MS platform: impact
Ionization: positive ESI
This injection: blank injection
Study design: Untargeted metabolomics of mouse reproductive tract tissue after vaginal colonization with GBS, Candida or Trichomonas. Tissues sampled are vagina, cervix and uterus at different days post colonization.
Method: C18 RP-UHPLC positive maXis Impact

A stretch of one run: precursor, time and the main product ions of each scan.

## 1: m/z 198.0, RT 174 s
#1 175.0, 999
#2 177.0, 403
#3 157.0, 230
#4 195.0, 201
#5 139.0, 109
#6 193.0, 83
#7 159.0, 75
#8 107.0, 67
#9 141.0, 53
#10 125.0, 51
#11 176.0, 47

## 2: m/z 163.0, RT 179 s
#1 143.0, 999
#2 134.0, 403
#3 125.0, 175
#4 134.5, 119
#5 104.0, 88
#6 116.0, 84
#7 134.9, 78
#8 85.0, 67
#9 143.5, 64
#10 144.0, 54
#11 153.0, 49
#12 97.0, 47
#13 152.0, 47

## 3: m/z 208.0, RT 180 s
#1 175.0, 999
#2 185.0, 391
#3 157.0, 248
#4 139.0, 173
#5 85.0, 163
#6 177.0, 92
#7 123.0, 70
#8 159.0, 67
#9 121.0, 66
#10 193.0, 58
#11 176.0, 46
#12 162.0, 43
#13 158.0, 40

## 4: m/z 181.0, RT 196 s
#1 175.0, 999
#2 177.0, 444
#3 157.0, 335
#4 143.0, 130
#5 134.0, 129
#6 159.0, 99
#7 139.0, 87
#8 153.0, 73
#9 98.0, 59
#10 121.0, 59
#11 114.0, 58
#12 132.0, 56
#13 176.0, 55
#14 171.0, 54
#15 85.0, 50
#16 134.9, 50
#17 160.0, 50
#18 137.0, 43

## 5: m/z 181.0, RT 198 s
#1 175.0, 999
#2 177.0, 427
#3 157.0, 352
#4 159.0, 204
#5 171.0, 142
#6 98.0, 126
#7 121.0, 124
#8 153.0, 124
#9 114.0, 104
#10 134.9, 96
#11 143.0, 84
#12 141.0, 81
#13 85.0, 77
#14 123.0, 70
#15 139.0, 65
#16 164.0, 64
#17 132.0, 63
#18 120.0, 55

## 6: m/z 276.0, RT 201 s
#1 235.0, 999
#2 253.0, 294
#3 216.9, 127
#4 236.0, 95
#5 198.9, 75
#6 237.0, 60

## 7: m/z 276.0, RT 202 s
#1 235.0, 999
#2 253.0, 342
#3 216.9, 132
#4 236.0, 97
#5 237.0, 76
#6 198.9, 62
#7 254.0, 43

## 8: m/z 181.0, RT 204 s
#1 175.0, 999
#2 177.0, 445
#3 157.0, 341
#4 139.0, 152
#5 143.0, 131
#6 159.0, 102
#7 98.0, 96
#8 171.0, 95
#9 121.0, 87
#10 132.0, 86
#11 141.0, 84
#12 134.0, 72
#13 114.0, 68
#14 153.0, 60
#15 137.0, 52

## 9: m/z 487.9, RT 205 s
#1 428.9, 999
#2 446.9, 920
#3 368.9, 510
#4 430.9, 209
#5 350.9, 180
#6 464.9, 177
#7 448.9, 172
#8 386.9, 162
#9 447.9, 160
#10 429.8, 140
#11 410.8, 130
#12 392.8, 109
#13 369.9, 98
#14 370.9, 69
#15 465.9, 49
#16 332.9, 49
#17 412.8, 40

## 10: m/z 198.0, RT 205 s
#1 175.0, 999
#2 177.0, 408
#3 157.0, 284
#4 195.0, 214
#5 159.0, 187
#6 139.0, 132
#7 193.0, 117
#8 107.0, 94
#9 176.0, 74
#10 121.0, 53
#11 125.0, 48
#12 141.0, 46

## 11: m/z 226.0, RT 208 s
#1 175.0, 999
#2 185.0, 731
#3 157.0, 278
#4 200.9, 139
#5 139.0, 133
#6 193.9, 84
#7 176.0, 82
#8 167.0, 80
#9 159.0, 59
#10 210.0, 55
#11 187.0, 55
#12 186.0, 45

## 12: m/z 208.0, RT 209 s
#1 175.0, 999
#2 157.0, 331
#3 185.0, 323
#4 85.0, 156
#5 139.0, 117
#6 159.0, 60
#7 123.0, 50
#8 177.0, 48
#9 105.0, 45
#10 171.0, 41

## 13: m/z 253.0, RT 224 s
#1 235.0, 999
#2 253.0, 513
#3 216.9, 184
#4 198.9, 149
#5 176.9, 123
#6 232.9, 120
#7 230.9, 109
#8 158.9, 108
#9 236.9, 96
#10 85.0, 75
#11 233.4, 75
#12 202.0, 71
#13 248.9, 66
#14 239.9, 65
#15 194.9, 60
#16 195.0, 57
#17 213.9, 57
#18 212.9, 56

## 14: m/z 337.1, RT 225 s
#1 294.9, 999
#2 312.9, 697
#3 337.1, 308
#4 308.9, 284
#5 290.9, 179
#6 276.9, 176
#7 314.9, 164
#8 296.9, 148
#9 313.9, 140
#10 331.2, 133
#11 306.9, 117
#12 269.9, 102
#13 317.9, 77
#14 258.9, 68
#15 286.9, 67
#16 288.9, 62
#17 295.9, 62
#18 310.9, 59

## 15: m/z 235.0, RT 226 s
#1 235.0, 999
#2 216.9, 147
#3 232.9, 92
#4 198.9, 77
#5 200.9, 75
#6 158.9, 65
#7 193.9, 57
#8 85.0, 50
#9 175.0, 46
#10 194.9, 40
#11 204.9, 40
#12 176.9, 38
#13 217.9, 34
#14 230.9, 34
#15 186.9, 33
#16 168.9, 31

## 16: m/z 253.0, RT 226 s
#1 235.0, 999
#2 253.0, 466
#3 239.9, 136
#4 216.9, 127
#5 248.9, 112
#6 236.0, 107
#7 232.9, 104
#8 198.9, 103
#9 158.9, 88
#10 236.9, 86
#11 176.9, 72
#12 195.0, 66
#13 230.9, 65
#14 223.9, 60
#15 230.4, 53
#16 213.0, 46
#17 221.9, 44
#18 175.0, 43

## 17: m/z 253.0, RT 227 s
#1 235.0, 999
#2 253.0, 393
#3 216.9, 184
#4 158.9, 173
#5 248.9, 165
#6 236.0, 164
#7 232.9, 159
#8 230.9, 155
#9 176.9, 104
#10 239.9, 101
#11 175.0, 93
#12 236.9, 86
#13 195.0, 84
#14 233.4, 63
#15 198.9, 62
#16 85.0, 50
#17 231.4, 48
#18 250.9, 43

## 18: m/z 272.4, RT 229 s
#1 235.0, 999
#2 253.0, 387
#3 216.9, 153
#4 198.9, 90
#5 269.9, 55
#6 260.9, 48

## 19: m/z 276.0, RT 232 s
#1 235.0, 999
#2 253.0, 300
#3 216.9, 130
#4 236.0, 92
#5 237.0, 82
#6 198.9, 56

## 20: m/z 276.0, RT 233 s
#1 235.0, 999
#2 253.0, 359
#3 216.9, 123
#4 236.0, 112
#5 198.9, 79
#6 236.9, 69
#7 254.0, 43

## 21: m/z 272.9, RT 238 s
#1 235.0, 999
#2 253.0, 324
#3 216.9, 154
#4 198.9, 79

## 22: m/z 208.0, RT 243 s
#1 175.0, 999
#2 185.0, 387
#3 157.0, 290
#4 85.0, 194
#5 139.0, 157
#6 103.0, 67
#7 171.0, 54
#8 159.0, 49
#9 105.0, 46
#10 141.0, 45
#11 177.0, 43

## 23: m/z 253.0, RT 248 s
#1 235.0, 999
#2 253.0, 367
#3 232.9, 326
#4 248.9, 215
#5 216.9, 191
#6 239.9, 173
#7 236.9, 162
#8 158.9, 154
#9 230.9, 143
#10 236.0, 121
#11 85.0, 107
#12 195.0, 91
#13 212.9, 87
#14 231.4, 85
#15 198.9, 69
#16 221.9, 64
#17 240.4, 60
#18 233.9, 60

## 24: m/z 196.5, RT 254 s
#1 175.0, 999
#2 157.0, 359
#3 177.0, 117
#4 193.0, 109
#5 139.0, 99
#6 107.0, 68
#7 135.0, 65
#8 107.0, 63
#9 121.0, 58
#10 176.0, 57

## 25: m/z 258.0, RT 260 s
#1 235.0, 999
#2 253.0, 385
#3 237.0, 172
#4 216.9, 167
#5 248.9, 144
#6 236.0, 137
#7 198.9, 132
#8 255.0, 92
#9 230.9, 86
#10 212.9, 56
#11 158.9, 55
#12 254.0, 53
#13 250.9, 50
#14 85.0, 46

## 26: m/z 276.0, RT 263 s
#1 235.0, 999
#2 253.0, 350
#3 236.0, 124
#4 216.9, 94
#5 198.9, 70
#6 237.0, 40

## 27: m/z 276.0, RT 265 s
#1 235.0, 999
#2 253.0, 272
#3 216.9, 131
#4 236.0, 88
#5 198.9, 85
#6 237.0, 59

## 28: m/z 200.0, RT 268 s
#1 175.0, 999
#2 177.0, 827
#3 195.0, 373
#4 157.0, 321
#5 159.0, 216
#6 193.0, 159
#7 125.0, 146
#8 107.0, 134
#9 139.0, 97
#10 141.0, 87
#11 176.0, 78
#12 85.0, 63
#13 178.0, 50
#14 173.0, 47
#15 200.0, 46
#16 158.0, 42
#17 179.0, 41

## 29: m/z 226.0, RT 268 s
#1 175.0, 999
#2 185.0, 909
#3 157.0, 330
#4 203.0, 131
#5 200.9, 123
#6 193.0, 103
#7 139.0, 101
#8 167.0, 94
#9 186.0, 70
#10 210.0, 69
#11 85.0, 67
#12 176.0, 62
#13 177.0, 50
#14 193.9, 48
#15 201.4, 47
#16 161.0, 46
#17 187.0, 46

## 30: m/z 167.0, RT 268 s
#1 85.0, 999
#2 103.0, 245
#3 143.0, 178
#4 134.0, 92
#5 121.0, 56
#6 139.0, 41

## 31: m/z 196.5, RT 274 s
#1 175.0, 999
#2 157.0, 362
#3 193.0, 165
#4 139.0, 152
#5 107.1, 129
#6 135.0, 92
#7 177.0, 92
#8 171.0, 76
#9 125.0, 63
#10 121.0, 53
#11 180.0, 50
#12 107.0, 49
#13 176.0, 46
#14 134.9, 41

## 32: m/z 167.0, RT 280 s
#1 85.0, 999
#2 103.0, 279
#3 143.0, 115
#4 121.0, 99
#5 134.0, 68

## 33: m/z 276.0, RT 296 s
#1 235.0, 999
#2 253.0, 275
#3 216.9, 143
#4 198.9, 105
#5 236.0, 99
#6 237.0, 60

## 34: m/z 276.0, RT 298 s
#1 235.0, 999
#2 253.0, 333
#3 216.9, 126
#4 198.9, 101
#5 236.0, 97
#6 237.0, 62

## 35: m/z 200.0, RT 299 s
#1 175.0, 999
#2 177.0, 795
#3 195.0, 325
#4 159.0, 315
#5 157.0, 237
#6 176.0, 145
#7 193.0, 100
#8 141.0, 100
#9 125.0, 90
#10 139.0, 72
#11 178.0, 56
#12 173.0, 55
#13 121.0, 50
#14 107.0, 48
#15 171.0, 41
#16 200.0, 41

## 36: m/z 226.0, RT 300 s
#1 175.0, 999
#2 185.0, 816
#3 200.9, 383
#4 157.0, 234
#5 139.0, 172
#6 203.0, 167
#7 193.9, 156
#8 167.0, 129
#9 159.0, 93
#10 186.0, 73
#11 177.0, 68
#12 191.9, 68
#13 187.0, 67
#14 193.0, 63
#15 209.9, 62
#16 203.0, 59
#17 171.0, 54

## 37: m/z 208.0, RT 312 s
#1 175.0, 999
#2 85.0, 568
#3 185.0, 464
#4 157.0, 334
#5 171.0, 182
#6 139.0, 152
#7 159.0, 98
#8 103.0, 92
#9 176.0, 81
#10 177.0, 79
#11 123.0, 76
#12 203.0, 68
#13 201.0, 67
#14 105.0, 61
#15 134.9, 57
#16 121.0, 52
#17 167.0, 49
#18 193.0, 45

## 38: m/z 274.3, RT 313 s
#1 235.0, 999
#2 274.3, 807
#3 253.0, 374
#4 256.3, 136
#5 216.9, 127
#6 88.1, 80
#7 236.0, 79
#8 106.1, 75
#9 198.9, 58
#10 248.9, 57
#11 262.9, 55

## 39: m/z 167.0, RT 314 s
#1 85.0, 999
#2 103.0, 147
#3 121.0, 130
#4 143.0, 112
#5 134.0, 59

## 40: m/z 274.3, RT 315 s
#1 235.0, 999
#2 274.3, 903
#3 253.0, 320
#4 256.3, 184
#5 216.9, 179
#6 106.1, 81
#7 88.1, 69
#8 198.9, 65
#9 236.0, 56
#10 248.9, 44
#11 212.9, 42
#12 85.0, 40

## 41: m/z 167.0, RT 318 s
#1 85.0, 999
#2 103.0, 158
#3 143.0, 133
#4 134.0, 71
#5 121.0, 68
#6 139.0, 48

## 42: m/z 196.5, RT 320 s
#1 175.0, 999
#2 157.0, 258
#3 193.0, 199
#4 107.0, 188
#5 177.0, 188
#6 139.0, 165
#7 135.0, 161
#8 125.0, 113
#9 107.0, 62
#10 173.0, 61
#11 136.0, 52
#12 159.0, 49
#13 176.0, 45
#14 189.0, 43
#15 171.0, 43

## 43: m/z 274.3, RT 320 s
#1 235.0, 999
#2 253.0, 321
#3 216.9, 117
#4 274.3, 103
#5 198.9, 102
#6 236.0, 93
#7 269.9, 47

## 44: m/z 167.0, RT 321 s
#1 85.0, 999
#2 103.0, 244
#3 143.0, 122
#4 134.0, 118
#5 121.0, 60

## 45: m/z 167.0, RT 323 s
#1 85.0, 999
#2 103.0, 227
#3 143.0, 137
#4 134.0, 63
#5 121.0, 62

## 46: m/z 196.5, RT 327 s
#1 175.0, 999
#2 135.0, 308
#3 157.0, 242
#4 107.0, 225
#5 136.0, 114
#6 177.0, 107
#7 139.0, 93
#8 193.0, 88
#9 125.0, 83
#10 107.0, 81
#11 171.0, 70
#12 108.1, 59
#13 173.0, 54
#14 179.0, 52

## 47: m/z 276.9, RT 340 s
#1 235.0, 999
#2 253.0, 318
#3 216.9, 121
#4 236.0, 102
#5 237.0, 63
#6 267.0, 51
#7 254.0, 47
#8 85.0, 40

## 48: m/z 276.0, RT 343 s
#1 235.0, 999
#2 253.0, 347
#3 216.9, 180
#4 237.0, 114
#5 236.0, 109
#6 198.9, 108
#7 254.0, 71
#8 248.9, 61
#9 230.9, 48
#10 85.0, 41

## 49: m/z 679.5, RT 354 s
#1 679.5, 999
#2 679.3, 31

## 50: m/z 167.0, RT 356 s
#1 85.0, 999
#2 103.0, 179
#3 143.0, 147
#4 134.0, 89
#5 121.0, 70

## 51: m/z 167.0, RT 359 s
#1 85.0, 999
#2 103.0, 227
#3 143.0, 130
#4 121.0, 72
#5 134.0, 62

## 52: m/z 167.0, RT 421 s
#1 85.0, 999
#2 103.0, 249
#3 143.0, 174
#4 121.0, 103
#5 134.0, 64
#6 139.0, 44

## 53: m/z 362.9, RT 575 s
#1 91.0, 999
#2 159.0, 605
#3 300.9, 221
#4 227.0, 136
#5 182.9, 43

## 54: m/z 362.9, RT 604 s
#1 91.0, 999
#2 159.0, 807
#3 227.0, 357
#4 300.9, 49

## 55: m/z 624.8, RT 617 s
#1 622.0, 999
#2 623.0, 183
#3 540.0, 111
#4 227.0, 63

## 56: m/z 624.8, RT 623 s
#1 622.0, 999
#2 623.0, 157
#3 227.0, 102
#4 540.0, 100
#5 216.9, 54
#6 159.0, 49

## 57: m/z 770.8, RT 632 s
#1 227.0, 999
#2 159.0, 221
#3 362.9, 201
#4 430.9, 144
#5 294.9, 98
#6 266.0, 51

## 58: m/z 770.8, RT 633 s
#1 227.0, 999
#2 362.9, 220
#3 159.0, 182
#4 430.9, 126
#5 294.9, 71
#6 266.0, 42
#7 91.0, 41

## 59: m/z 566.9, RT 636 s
#1 227.0, 999
#2 159.0, 544
#3 91.0, 226
#4 228.0, 42

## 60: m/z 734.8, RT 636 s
#1 227.0, 999
#2 159.0, 325
#3 91.0, 111
#4 266.0, 88
#5 362.9, 73
#6 415.9, 73
#7 216.9, 71
#8 267.0, 67
#9 228.0, 56
#10 352.8, 50
